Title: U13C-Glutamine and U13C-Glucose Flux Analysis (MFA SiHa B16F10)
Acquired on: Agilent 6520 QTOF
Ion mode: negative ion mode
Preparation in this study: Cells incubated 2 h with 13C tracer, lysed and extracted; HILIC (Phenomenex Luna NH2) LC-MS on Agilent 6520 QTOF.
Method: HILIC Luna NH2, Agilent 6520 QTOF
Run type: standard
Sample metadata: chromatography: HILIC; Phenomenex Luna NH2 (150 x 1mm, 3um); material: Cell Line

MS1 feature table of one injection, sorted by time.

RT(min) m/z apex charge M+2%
27.86 469.285 8.0e2 - -
27.86 350.109 7.2e2 - -
27.88 517.109 1.5e3 - -
27.88 186.973 1.4e3 - -
27.88 469.159 8.8e2 - -
27.88 673.374 7.9e2 - -
27.88 212.080 7.1e2 - -
27.90 601.241 1.4e3 - -
27.90 489.296 1.0e3 - -
27.91 440.117 9.1e2 - -
27.91 305.207 8.0e2 - -
27.93 235.108 9.9e2 - -
27.93 440.873 9.7e2 - -
27.93 552.820 9.3e2 - -
27.93 260.919 7.4e2 - -
27.95 643.361 8.0e2 - -
27.95 305.199 7.4e2 - -
27.96 330.988 1.1e3 - -
27.96 434.291 9.5e2 - -
27.96 287.916 9.1e2 - -
27.96 277.125 7.7e2 - -
27.96 430.244 7.0e2 - -
27.98 196.994 1.1e3 - -
27.98 277.122 1.1e3 - -
27.98 434.283 1.0e3 - -
28.01 235.113 1.1e3 - -
28.01 477.293 8.2e2 - -
28.03 393.154 8.3e2 - -
28.08 325.023 1.1e3 - -
28.08 416.870 9.4e2 - -
28.08 272.100 8.3e2 - -
28.08 483.302 8.0e2 - -
28.08 431.834 7.7e2 - -
28.08 413.876 7.6e2 - -
28.10 433.138 1.3e3 - -
28.10 516.154 1.0e3 - -
28.11 306.075 1.5e3 - -
28.11 380.974 8.9e2 - -
28.11 286.101 8.6e2 - -
28.11 432.834 7.9e2 - -
28.11 152.930 7.8e2 - -
28.13 415.872 9.0e2 - -
28.15 517.120 1.5e3 - -
28.15 233.044 1.3e3 - -
28.15 518.849 1.0e3 - -
28.15 265.293 9.9e2 - -
28.15 377.185 9.9e2 - -
28.15 236.175 7.9e2 - -
28.16 205.159 1.4e3 - -
28.16 261.127 1.3e3 - -
28.16 291.097 1.1e3 - -
28.16 265.000 1.0e3 - -
28.16 134.972 8.5e2 - -
28.16 350.108 8.1e2 - -
28.16 418.244 7.8e2 - -
28.16 476.297 7.2e2 - -
28.18 404.233 1.2e3 - -
28.18 489.296 8.8e2 - -
28.18 442.867 8.7e2 - -
28.18 263.104 8.6e2 - -
28.20 490.801 1.4e3 2 -
28.20 418.250 9.3e2 - -
28.20 171.138 8.9e2 - -
28.20 713.188 8.6e2 - -
28.20 457.288 7.4e2 - -
28.20 359.116 7.2e2 - -
28.21 440.118 1.1e3 - -
28.21 366.888 1.1e3 - -
28.21 212.077 7.7e2 - -
28.23 369.242 7.4e2 - -
28.25 463.284 9.5e2 - -
28.25 489.287 8.7e2 - -
28.26 539.142 1.5e3 1 -
28.26 304.168 1.3e3 - -
28.26 176.924 1.1e3 - -
28.26 469.239 8.9e2 - -
28.26 463.275 8.6e2 - -
28.26 463.145 8.4e2 - -
28.26 297.150 8.2e2 - -
28.28 291.102 8.8e2 - -
28.28 313.251 8.4e2 - -
28.28 141.016 8.3e2 - -
28.31 150.934 1.4e3 - -
28.31 268.153 1.3e3 - -
28.31 372.867 1.3e3 - -
28.31 514.946 1.1e3 - -
28.31 442.139 8.1e2 - -
28.31 377.189 7.9e2 - -
28.31 380.905 7.4e2 - -
28.33 257.925 9.7e2 - -
28.33 460.292 7.2e2 - -
28.35 434.971 1.0e3 - -
28.35 494.956 7.8e2 - -
28.36 195.034 1.5e3 - -
28.36 217.103 9.9e2 - -
28.36 209.068 8.9e2 - -
28.38 536.807 1.5e3 1 -
28.38 235.109 9.2e2 - -
28.38 434.287 7.1e2 - -
28.40 541.159 9.3e2 - -
